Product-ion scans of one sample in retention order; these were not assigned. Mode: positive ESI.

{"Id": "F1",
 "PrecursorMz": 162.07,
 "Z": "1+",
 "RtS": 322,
 "peakList": [[57.9012, 8], [118.9010, 38], [119.8624, 100], [126.1264, 5], [133.9490, 7], [138.0605, 8], [144.0250, 7], [153.0063, 6]]}

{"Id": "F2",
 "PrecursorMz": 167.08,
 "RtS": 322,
 "peakList": [[57.9179, 9], [111.0767, 100], [120.9886, 6], [123.0485, 4], [124.9644, 37], [125.9016, 15], [139.0443, 9], [140.0056, 17], [148.9488, 29], [149.9291, 15]]}

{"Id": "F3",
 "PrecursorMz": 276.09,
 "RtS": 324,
 "peakList": [[145.9298, 4], [149.9367, 5], [174.1946, 6], [189.1482, 5], [214.1994, 17], [216.2554, 9], [217.2577, 4], [218.1192, 5], [229.1574, 6], [230.1121, 29], [231.1591, 12], [232.0200, 20], [234.1105, 9], [240.1785, 7], [240.9646, 5], [245.2236, 4], [248.1680, 6], [257.1783, 18], [258.0822, 100], [259.1256, 29], [267.0772, 8]]}

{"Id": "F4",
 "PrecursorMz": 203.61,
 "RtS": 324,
 "peakList": [[126.1270, 20], [129.8410, 18], [140.0212, 6], [144.0119, 16], [157.0466, 20], [157.9816, 16], [159.1401, 16], [159.9105, 36], [161.0916, 22], [162.0342, 20], [167.9504, 15], [171.1324, 4], [174.9790, 21], [176.0920, 21], [184.9908, 72], [186.1159, 100], [187.0022, 10], [188.0730, 7], [188.9427, 9]]}

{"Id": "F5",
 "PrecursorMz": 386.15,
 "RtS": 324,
 "peakList": [[322.2872, 5], [323.9706, 7], [340.1800, 13], [341.2459, 8], [342.2058, 13], [350.0702, 9], [351.0727, 8], [368.0351, 100], [368.9930, 32]]}

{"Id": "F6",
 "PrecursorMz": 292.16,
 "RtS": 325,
 "peakList": [[175.1658, 5], [204.1228, 11], [206.1267, 6], [217.9428, 4], [219.0709, 5], [230.1742, 10], [232.2143, 8], [233.2136, 5], [234.0422, 4], [246.0856, 14], [247.1974, 5], [248.1818, 15], [249.2871, 6], [256.1150, 8], [264.2421, 14], [273.1538, 9], [274.1297, 100], [275.1012, 38]]}

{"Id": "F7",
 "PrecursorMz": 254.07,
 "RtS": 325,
 "peakList": [[84.0373, 11], [101.9290, 89], [130.0733, 6], [147.9658, 5], [161.9191, 15], [169.9907, 7], [179.9838, 50], [192.1487, 6], [194.0744, 7], [195.1631, 4], [196.1674, 6], [207.1775, 5], [208.0247, 11], [209.0615, 11], [209.9446, 10], [212.1534, 6], [218.0227, 8], [225.1687, 6], [226.0129, 5], [235.0666, 25], [236.0734, 100], [237.0191, 16]]}

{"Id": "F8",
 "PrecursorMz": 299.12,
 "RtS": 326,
 "peakList": [[182.1208, 4], [190.0606, 4], [193.1912, 4], [194.2157, 7], [217.0517, 5], [226.2000, 4], [236.1198, 6], [238.1742, 11], [238.9739, 11], [253.0355, 29], [254.2146, 6], [255.0439, 8], [262.2306, 5], [263.1035, 9], [267.1429, 5], [271.1193, 8], [280.2038, 21], [281.0598, 100], [282.0305, 30]]}

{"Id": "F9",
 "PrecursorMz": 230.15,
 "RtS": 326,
 "peakList": [[112.0278, 7], [113.8718, 15], [126.0204, 12], [128.1186, 5], [143.0676, 4], [166.1483, 4], [170.1265, 16], [172.7891, 6], [183.9585, 13], [184.9339, 5], [185.9680, 4], [188.0731, 8], [188.9707, 5], [194.0025, 12], [199.0988, 8], [202.0767, 5], [212.1292, 100], [213.0175, 20]]}

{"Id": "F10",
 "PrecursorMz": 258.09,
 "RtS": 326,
 "peakList": [[156.8972, 5], [170.1024, 5], [181.0900, 13], [182.0730, 5], [184.1034, 5], [198.1344, 24], [198.9841, 92], [211.1163, 10], [212.0923, 44], [213.2393, 7], [214.0819, 10], [214.8585, 5], [216.1057, 7], [217.0995, 4], [222.0967, 12], [226.0359, 7], [229.0457, 5], [230.1070, 7], [239.1633, 50], [240.0285, 100], [241.0328, 33], [241.9110, 10], [243.1783, 7]]}

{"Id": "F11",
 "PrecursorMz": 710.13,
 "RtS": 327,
 "peakList": [[269.1970, 14], [277.1794, 7], [348.8627, 7], [374.0960, 6], [381.0906, 8], [410.3653, 6], [415.1909, 15], [417.4463, 6], [449.1570, 9], [452.1676, 7], [483.7606, 9], [508.2526, 8], [521.3155, 6], [524.4495, 8], [525.2601, 7], [545.1133, 5], [567.2803, 5], [601.8775, 12], [603.1749, 9], [605.1979, 9], [628.0930, 8], [628.8549, 15], [630.3359, 9], [648.2925, 5], [650.9959, 10], [656.8051, 9], [664.9948, 13], [666.2324, 8], [669.2542, 11], [671.7923, 12], [673.5905, 16], [674.3176, 23], [675.1619, 8], [691.7234, 100], [692.2745, 49], [692.9582, 29]]}

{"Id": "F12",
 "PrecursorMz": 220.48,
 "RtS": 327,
 "peakList": [[147.8343, 5], [149.0558, 5], [160.1468, 8], [161.1396, 6], [164.0599, 7], [174.0997, 9], [174.9925, 11], [176.1035, 16], [177.1381, 21], [178.0691, 16], [188.1072, 5], [190.0804, 7], [192.1851, 14], [202.0950, 56], [203.0185, 100], [204.0329, 6], [205.0295, 6]]}

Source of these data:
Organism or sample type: Spheciospongia vesparium
MS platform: 7T LTQ FT Ultra, Thermo Fisher Scientific
Method: reverse phase LC, positive ESI, FT-ICR
Material: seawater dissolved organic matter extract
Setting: near-shore hard bottom reef
Treatment: exhalent seawater
Study: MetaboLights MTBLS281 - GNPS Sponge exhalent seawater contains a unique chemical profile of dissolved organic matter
